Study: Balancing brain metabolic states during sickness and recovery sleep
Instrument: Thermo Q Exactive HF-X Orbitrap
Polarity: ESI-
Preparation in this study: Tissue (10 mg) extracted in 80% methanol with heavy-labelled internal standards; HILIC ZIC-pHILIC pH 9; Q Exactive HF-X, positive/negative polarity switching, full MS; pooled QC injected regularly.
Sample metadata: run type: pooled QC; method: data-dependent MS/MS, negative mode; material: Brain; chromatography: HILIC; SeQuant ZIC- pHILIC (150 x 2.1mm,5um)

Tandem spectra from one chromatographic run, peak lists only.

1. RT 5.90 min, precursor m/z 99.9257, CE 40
strong (>30%): 99.9257
medium (5-30%): 58.0297
weak (<5%): 64.0733 66.9918 81.9795

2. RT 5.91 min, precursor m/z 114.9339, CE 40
strong (>30%): 114.9340
medium (5-30%): 97.9312
weak (<5%): 71.0500 105.0171

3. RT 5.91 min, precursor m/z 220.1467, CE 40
strong (>30%): 220.1472
medium (5-30%): 148.0527 205.1232
weak (<5%): 55.0441 59.0136 60.9928 74.9900 116.9285 137.8645 188.1367

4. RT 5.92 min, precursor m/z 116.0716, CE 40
strong (>30%): 99.9257

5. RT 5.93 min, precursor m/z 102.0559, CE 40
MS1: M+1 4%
strong (>30%): 73.0294 102.0560

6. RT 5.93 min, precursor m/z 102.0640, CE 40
strong (>30%): 73.0294 102.0641
medium (5-30%): 84.0454 96.9364

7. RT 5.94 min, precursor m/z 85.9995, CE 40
strong (>30%): 85.9995
weak (<5%): 59.0837

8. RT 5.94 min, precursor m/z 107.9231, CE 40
strong (>30%): 99.9257
medium (5-30%): 90.9238 100.9259

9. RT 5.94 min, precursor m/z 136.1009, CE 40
strong (>30%): 109.9419 136.1009
weak (<5%): 80.9650 93.0342

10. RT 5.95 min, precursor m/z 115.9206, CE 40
strong (>30%): 99.9257
medium (5-30%): 115.9206

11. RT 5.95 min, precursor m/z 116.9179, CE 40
strong (>30%): 99.9257

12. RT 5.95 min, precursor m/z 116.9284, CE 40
strong (>30%): 100.9258
weak (<5%): 62.2845 101.9238 107.0894

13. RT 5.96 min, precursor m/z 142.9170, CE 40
strong (>30%): 80.9165 99.0447 99.9256
medium (5-30%): 89.9971

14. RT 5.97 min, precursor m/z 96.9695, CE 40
strong (>30%): 78.9587
medium (5-30%): 78.9666 96.9692
weak (<5%): 76.9701

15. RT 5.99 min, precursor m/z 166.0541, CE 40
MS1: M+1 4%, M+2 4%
strong (>30%): 68.9957
medium (5-30%): 79.9573
weak (<5%): 80.9567 80.9651 81.9530 83.0138 149.0099 151.0060

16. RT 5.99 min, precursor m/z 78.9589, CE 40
strong (>30%): 78.9188 78.9589

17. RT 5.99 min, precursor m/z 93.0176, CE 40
strong (>30%): 73.0115 74.9907 76.9876
medium (5-30%): 65.0395

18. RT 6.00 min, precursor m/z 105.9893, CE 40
strong (>30%): 59.9963
medium (5-30%): 78.9590 105.9894
weak (<5%): 61.9879 64.0192 65.0142

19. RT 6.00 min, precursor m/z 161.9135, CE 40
strong (>30%): 115.9206
medium (5-30%): 161.9136
weak (<5%): 61.9881 116.9210

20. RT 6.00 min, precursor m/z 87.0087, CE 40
strong (>30%): 78.9590 87.0087

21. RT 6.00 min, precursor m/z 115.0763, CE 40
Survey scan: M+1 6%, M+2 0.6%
strong (>30%): 99.9257

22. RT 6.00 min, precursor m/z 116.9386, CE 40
strong (>30%): 99.9257

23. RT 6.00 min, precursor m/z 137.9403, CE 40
strong (>30%): 108.0215
medium (5-30%): 111.9374 137.9408
weak (<5%): 80.0264 91.0189 92.0266

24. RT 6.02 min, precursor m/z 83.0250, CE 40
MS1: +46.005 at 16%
strong (>30%): 55.0186 83.0250
medium (5-30%): 54.0797

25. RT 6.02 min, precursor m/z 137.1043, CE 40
strong (>30%): 137.1044
medium (5-30%): 108.0216
weak (<5%): 90.0953 94.9524 111.9375 112.1252

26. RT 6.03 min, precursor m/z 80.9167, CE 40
strong (>30%): 80.9168
medium (5-30%): 78.9590
weak (<5%): 62.9638

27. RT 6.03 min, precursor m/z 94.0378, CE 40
strong (>30%): 76.9699 94.0377
weak (<5%): 66.0347 75.9900 78.9588

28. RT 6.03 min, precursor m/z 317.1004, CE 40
strong (>30%): 116.9284 317.1007
medium (5-30%): 62.9639 80.9745 176.8946 194.9058 199.8503
weak (<5%): 216.8529 233.7471 298.8797

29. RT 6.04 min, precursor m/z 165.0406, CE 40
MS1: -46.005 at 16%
strong (>30%): 79.9573 149.0094
medium (5-30%): 74.9906 75.0085 80.9651 121.0294 165.0408
weak (<5%): 91.0220 93.0010 150.0323

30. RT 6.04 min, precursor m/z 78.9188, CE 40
strong (>30%): 78.9188 78.9590
